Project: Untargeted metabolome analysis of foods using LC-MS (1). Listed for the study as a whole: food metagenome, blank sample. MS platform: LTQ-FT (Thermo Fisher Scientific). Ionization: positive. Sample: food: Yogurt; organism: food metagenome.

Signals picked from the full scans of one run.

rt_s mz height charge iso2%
3225 854.263 3.5e4 - -
3225 1120.619 3.4e4 - -
3225 1294.332 2.7e4 - -
3225 1288.675 2.6e4 - -
3225 520.460 2.3e4 - -
3225 674.475 2.2e4 - -
3225 712.059 2.1e4 - -
3225 711.397 1.3e4 - -
3227 1275.030 2.6e5 3 -
3227 956.521 2.2e5 - -
3227 1081.057 1.7e5 2 -
3227 1077.071 1.5e5 2 -
3227 605.813 1.1e5 2 -
3227 1076.092 1.1e5 2 -
3227 854.465 7.1e4 - -
3227 1286.700 6.3e4 3 -
3227 1045.817 5.9e4 2 -
3227 1021.304 5.6e4 - -
3227 961.280 5.1e4 2 -
3227 1013.315 5.0e4 - -
3227 970.254 3.4e4 2 -
3227 1045.566 3.4e4 - -
3227 677.019 2.6e4 - -
3231 957.522 3.1e5 - -
3231 1046.070 8.9e4 - -
3231 1280.703 8.2e4 3 -
3231 1021.053 5.3e4 - -
3231 1287.395 5.1e4 - -
3231 961.528 5.1e4 - -
3231 1288.344 4.7e4 - -
3231 1046.574 4.7e4 - -
3231 1013.068 4.2e4 - -
3231 1277.374 3.5e4 - -
3231 1013.809 3.0e4 - -
3234 970.010 2.5e4 2 -
3245 1024.543 3.3e4 - -
3248 1011.807 2.6e5 - -
3248 1010.806 1.9e5 - -
3248 1017.786 7.9e4 - -
3248 1015.314 6.2e4 2 -
